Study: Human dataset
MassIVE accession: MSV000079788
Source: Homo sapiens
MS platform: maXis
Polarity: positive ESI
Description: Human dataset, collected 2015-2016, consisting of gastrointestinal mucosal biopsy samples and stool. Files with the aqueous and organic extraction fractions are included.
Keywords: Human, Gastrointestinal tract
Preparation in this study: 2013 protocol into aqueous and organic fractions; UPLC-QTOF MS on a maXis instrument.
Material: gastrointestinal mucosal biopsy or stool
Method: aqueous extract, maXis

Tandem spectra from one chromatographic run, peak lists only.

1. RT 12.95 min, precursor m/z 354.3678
DOMINANT: m/z 354.3671
MAJOR: m/z 184.0700 284.2896
MINOR: m/z 124.9996
TRACE: m/z 130.1198 131.1284 135.1146 138.9770 139.1083 148.9957 170.9927 171.8907 176.0830 185.0788 186.1799 189.0042 191.1060 227.0639 230.1371 249.2580 254.1333 254.8658 258.1001 264.2626 266.1259 266.2654 278.8098 282.0819 285.2925 285.3228 287.1355 293.1486 307.8017 322.7014 324.8724 341.1471

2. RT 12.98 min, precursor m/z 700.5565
DOMINANT: m/z 184.0691 264.2621
MINOR: m/z 265.2656 282.2736 520.4949
TRACE: m/z 124.9961 126.0539 137.1310 144.0647 145.0613 162.9121 205.0995 229.9921 244.9848 247.2359 252.2616 253.2661 257.2643 264.2246 266.2731 277.0085 308.2880 339.2910 340.2989 392.2785 490.4889 491.4891 496.4163 502.4893 503.4969 504.5015 521.5032 522.4905 561.4710 682.5414 683.5471

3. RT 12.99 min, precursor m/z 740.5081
DOMINANT: m/z 599.4904
MAJOR: m/z 184.0696 600.4911
MINOR: m/z 133.0993 137.1283 264.2637 313.2659 601.5001
TRACE: m/z 91.0525 97.0628 109.0988 121.1008 125.0005 138.0637 147.1154 163.1405 164.0038 170.9188 203.1720 204.0840 217.0659 235.1727 237.1766 239.2281 245.2163 263.2318 314.2660 337.2615 433.7957 437.3717 441.0375 537.5129 574.4694 597.4727 598.4664 603.5226

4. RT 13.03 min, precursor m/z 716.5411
DOMINANT: m/z 575.5197
MAJOR: m/z 576.5211
MINOR: m/z 184.0776 577.5222
TRACE: m/z 95.0869 109.1026 123.1185 133.1038 137.1345 147.1208 153.1258 186.0816 239.2436 263.2455 264.2489 264.2751 282.2845 306.2850 307.2913 313.2849 319.2722 337.2802 573.5016 574.5082 576.6047

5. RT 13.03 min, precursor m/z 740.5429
DOMINANT: m/z 599.5199
MAJOR: m/z 600.5233
MINOR: m/z 164.0129 184.0786 313.2824 601.5249
TRACE: m/z 95.0869 105.0721 107.0885 109.1058 119.0895 120.9689 121.1034 123.1196 133.1043 135.1171 147.1210 157.1026 163.1545 189.1709 203.1840 216.0758 263.2453 306.2870 314.2831 319.2777 330.2870 337.2841 361.2847 367.2919 575.5208 597.5013 600.6254 603.5501 696.4794 738.5230

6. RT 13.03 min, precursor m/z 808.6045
DOMINANT: m/z 184.0785
MAJOR: m/z 146.9857
MINOR: m/z 603.5492 625.5311 749.5320 750.5355 808.6060
TRACE: m/z 62.9521 95.0866 104.0572 104.1074 107.0798 121.1036 125.0014 184.9484 185.0807 186.0849 208.0035 212.2041 263.2456 265.1842 269.2524 295.2984 313.2893 361.2905 387.2872 443.2613 470.2874 544.4041 568.2153 604.5534 605.5625 626.5377 627.5396 751.5446 806.5891

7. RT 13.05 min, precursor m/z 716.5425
DOMINANT: m/z 575.5186
MAJOR: m/z 576.5220
MINOR: m/z 184.0781
TRACE: m/z 95.0877 109.1047 123.1210 137.1346 175.1505 239.2427 263.2440 282.2872 306.2863 307.2904 313.2824 314.2819 337.2813 573.5051 574.5056 577.5258

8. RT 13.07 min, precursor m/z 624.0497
DOMINANT: m/z 622.0472
MINOR: m/z 540.0206
TRACE: m/z 331.9618 393.9821 413.9866 415.9841 455.9975 476.0054 478.0035 541.0250 558.0322 624.0483

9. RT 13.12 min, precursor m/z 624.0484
DOMINANT: m/z 622.0460
MINOR: m/z 540.0193
TRACE: m/z 331.9622 393.9810 413.9877 415.9825 455.9982 476.0054 478.0015 558.0325 624.0509

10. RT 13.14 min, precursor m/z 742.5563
DOMINANT: m/z 601.5335
MAJOR: m/z 602.5362
MINOR: m/z 184.0773 263.2444 599.5170 600.5237 603.5418 605.5629
TRACE: m/z 95.0877 97.1034 105.0720 109.1031 111.1191 119.0908 121.1041 135.1193 149.1370 151.1511 161.1364 163.1524 185.0830 264.2453 265.2592 266.2644 298.2013 306.2883 308.3018 313.2817 314.2821 335.2672 337.2848 338.2864 339.2989 462.3065 602.6044

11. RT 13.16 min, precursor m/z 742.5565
DOMINANT: m/z 601.5332
MAJOR: m/z 602.5366
MINOR: m/z 184.0785 265.2587 599.5170 603.5397
TRACE: m/z 95.0887 105.0719 107.0888 109.1050 121.1035 123.1186 135.1202 137.1337 147.1204 161.1399 163.1522 175.1511 247.2480 263.2451 306.2868 307.2930 308.3014 313.2806 337.2823 339.2991 600.5214 605.5636

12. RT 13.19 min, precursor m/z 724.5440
DOMINANT: m/z 361.2829
MINOR: m/z 107.0875 109.1027 121.1023 147.1198 184.0756 185.0801 203.1815 266.2912 269.2304 279.2740 337.2792 362.2849 364.2695 583.5189
TRACE: m/z 120.0925 131.0856 145.1051 149.1372 161.0987 175.1517 186.1364 201.1650 218.2045 263.2512 284.3068 287.2473 330.2892 338.2958 359.2651 365.2736 388.2697 584.5211 585.5379 587.5112 721.6060

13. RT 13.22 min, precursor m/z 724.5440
DOMINANT: m/z 361.2819
MAJOR: m/z 362.2861 364.2709 585.5332
MINOR: m/z 107.0892 119.0870 122.1072 129.0592 133.1046 135.1216 155.0170 157.1085 159.1196 161.1366 171.1240 175.1562 177.1702 184.0785 185.0801 203.1836 243.2144 266.2904 269.2313 279.2767 330.2846 337.2813 338.2888 583.5203 584.5229 586.5423 587.5334
TRACE: m/z 51.9821 147.1208 175.1140 287.2429 438.3082

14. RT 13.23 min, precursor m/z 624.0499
DOMINANT: m/z 622.0448
MINOR: m/z 540.0185
TRACE: m/z 289.9491 331.9607 393.9800 413.9863 415.9851 455.9988 476.0045 478.0008 541.0203 558.0287 624.0485

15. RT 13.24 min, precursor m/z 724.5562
DOMINANT: m/z 361.2875
MAJOR: m/z 184.0822 203.1886 337.2857 364.2760 585.5469
MINOR: m/z 107.0862 129.0592 133.1053 137.1361 147.1209 161.1027 161.1368 183.1251 207.1839 248.2210 269.2347 279.2816 287.2585 330.2888 335.2769 337.3539 362.2898 363.2881 583.5303
TRACE: m/z 125.1014 135.1341 145.1062 165.1700 185.0927 187.1560 197.1985 583.6237 584.5388 683.5430 722.5153

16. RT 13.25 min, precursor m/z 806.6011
DOMINANT: m/z 184.0811
MINOR: m/z 146.9877 621.5087 622.5142 745.5056 804.5802
TRACE: m/z 102.0667 125.0053 131.0945 135.1215 147.1166 173.0484 184.0409 185.0840 191.0118 263.2402 313.2857 337.2819 502.3374 599.5296 600.5262 601.5192 601.5632 603.5581 604.5579 605.5970 623.5375 625.5416 626.5455 746.5074 748.4998 749.5464 750.5350 775.6607 804.7572 806.5937

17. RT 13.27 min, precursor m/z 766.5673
DOMINANT: m/z 625.5427
MAJOR: m/z 184.0806 339.3029 626.5471
MINOR: m/z 119.0911 120.9701 146.9864 203.1863 265.2648 627.5588
TRACE: m/z 111.1235 123.1193 125.0042 133.1052 135.1199 163.1551 164.0159 185.0823 215.1919 239.2444 313.2817 332.3045 340.3112 361.2883 393.3100 454.3152 561.4984 583.4877 623.5260 624.5404 721.5063 722.5048 762.5315 763.5453 764.5475 766.5660

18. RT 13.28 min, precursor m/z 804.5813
DOMINANT: m/z 184.0812
MAJOR: m/z 146.9881 621.5079
MINOR: m/z 599.5224 622.5112 745.5063 746.5216 804.5811
TRACE: m/z 105.0870 106.8878 109.1055 123.1206 125.0047 134.1135 146.9626 152.1060 169.0293 175.1609 185.0838 195.0549 201.1680 203.1869 263.2487 351.2957 415.3538 457.1721 465.2578 600.5262 601.5352 621.6438 623.5172 625.5411 661.5793 662.9534 747.5203 749.5341

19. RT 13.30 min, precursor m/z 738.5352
DOMINANT: m/z 599.5281 601.5446
MAJOR: m/z 313.2868 600.5309
MINOR: m/z 120.9707 121.1072 164.0147 203.1887 239.2460 314.2856 575.5261 597.5108 695.4918 738.5354
TRACE: m/z 95.0893 105.0744 107.0893 109.1052 119.0904 125.0995 131.0909 133.1068 161.1414 184.0824 263.2449 269.2403 306.2946 315.2887 330.2931 337.2874 361.2918 367.2993 439.2426 576.5322 598.5118 696.4969

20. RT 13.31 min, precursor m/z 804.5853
DOMINANT: m/z 184.0815
MINOR: m/z 146.9867 621.5091 804.5829
TRACE: m/z 125.0048 147.0258 161.8761 183.8903 185.0852 186.0857 189.0066 263.2467 321.0183 340.3003 359.1607 484.4386 495.1948 599.5303 600.2103 600.5201 601.5379 603.5508 619.5304 621.6311 622.5143 623.5167 625.5443 745.5097 746.5111 748.5178 749.5373 799.5331 802.6992

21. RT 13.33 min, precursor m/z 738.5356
DOMINANT: m/z 601.5445
MAJOR: m/z 164.0150 599.5278
MINOR: m/z 263.2488 313.2866 575.5270 597.5099 598.5129 600.5334 695.4902 738.5352
TRACE: m/z 95.0883 107.0886 109.1060 120.9702 123.1242 133.1068 135.1219 147.1210 165.0173 184.0823 204.1889 239.2471 245.2387 247.2511 265.2667 306.2925 308.3082 314.2888 337.2887 360.2843 361.2867 439.2397 576.5274 602.5432 696.4942

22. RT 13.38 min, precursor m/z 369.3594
DOMINANT: m/z 147.1199
MAJOR: m/z 95.0868 105.0697 133.1025 149.1344 161.1368 369.3581
MINOR: m/z 93.0720 107.0879 109.1027 119.0879 121.1027 123.1180 135.1183 137.1356 145.1023 148.1236 151.1511 159.1195 162.1371 163.1518 173.1365 175.1542 187.1527 189.1649 190.7912 201.1668 201.1926 203.1830 215.1853 233.2326
TRACE: m/z 108.9986 168.9229 286.2769 287.2794 315.1866

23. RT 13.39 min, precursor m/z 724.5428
DOMINANT: m/z 361.2789
MAJOR: m/z 337.2805 364.2670
MINOR: m/z 105.0727 119.0898 121.1030 161.1388 184.0747 203.1833 269.2329 279.2722 335.2692 338.2827 362.2885 390.2863 585.5355
TRACE: m/z 91.0584 131.0890 133.1039 134.1059 147.0872 147.1205 155.0173 175.1506 189.1661 191.1813 201.1700 266.2896 270.2376 280.2716 285.2246 330.2894 363.2880 365.2660 391.2907 584.5326

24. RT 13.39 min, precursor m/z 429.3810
DOMINANT: m/z 165.0945
MINOR: m/z 124.9990 137.0960 163.1173 166.0993 177.0971 179.1135 191.1076 197.0239 201.1307 204.1222 303.2348 319.1692 396.9876 427.3146 429.3841
TRACE: m/z 136.9924 153.1764 160.1147 160.8071 163.0203 166.0750 187.1146 191.0796 202.9360 205.1262 210.1432 219.1416 219.1828 220.1520 231.0640 275.2023 289.2206 297.2811 348.1815 419.2666

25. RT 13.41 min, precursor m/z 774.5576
DOMINANT: m/z 385.2817
MAJOR: m/z 184.0778
MINOR: m/z 105.0704 133.1032 386.2858 390.2846
TRACE: m/z 109.1045 111.1235 117.0725 119.0868 121.1050 135.1192 145.1057 155.0923 161.1351 164.0127 175.1500 185.0794 264.2760 265.2439 292.3093 306.2923 310.3179 367.9951 391.2874 464.3268 601.5327 603.5471 632.5801 633.5366 634.5403 729.4953 730.4962 771.6094 772.5414 774.5512

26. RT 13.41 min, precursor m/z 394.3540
DOMINANT: m/z 394.3552
MINOR: m/z 134.0994
TRACE: m/z 135.1033 322.2613 323.2680 324.2709

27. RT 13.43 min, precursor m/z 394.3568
DOMINANT: m/z 394.3568
MINOR: m/z 134.1001
TRACE: m/z 135.1035 322.2610 323.2688 324.2696

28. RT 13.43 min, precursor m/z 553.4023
DOMINANT: m/z 313.1875
MAJOR: m/z 553.4017
MINOR: m/z 263.2050 314.1908
TRACE: m/z 104.1074 157.1109 169.0576 171.1992 181.0513 184.0782 201.0238 220.9111 231.8507 236.2440 264.2118 264.2755 265.2701 270.2797 272.2637 279.8831 282.2872 283.1716 300.3062 310.3115 312.1780 315.1914 326.2005 331.1971 332.2671 422.2503 550.4323 550.6458

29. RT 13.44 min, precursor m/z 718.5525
DOMINANT: m/z 577.5309
MAJOR: m/z 575.5150 578.5357
MINOR: m/z 184.0773 576.5190 579.5364
TRACE: m/z 95.0911 109.1047 110.1099 123.1160 124.0277 135.1189 137.1381 138.1398 147.1218 154.1352 165.1682 185.0757 190.1140 237.2175 239.2427 264.2743 265.2605 282.2914 306.2847 308.3030 309.3038 313.2801 314.2858 318.7829 339.2949 367.1957 510.9227 523.3853 528.1757 576.6593

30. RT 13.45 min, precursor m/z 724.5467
DOMINANT: m/z 361.2837
MAJOR: m/z 364.2717
MINOR: m/z 133.1031 203.1844 266.2910 279.2762 330.2886 337.2823 362.2882 583.5220
TRACE: m/z 93.0711 95.0881 107.0875 109.1030 119.0908 121.1041 129.0575 131.0877 157.1057 161.0988 161.1339 163.1513 184.0786 185.0813 187.1493 197.1210 204.1903 267.2968 269.2367 280.2819 284.2969 287.2462 292.3075 339.2950 438.3041 585.5455
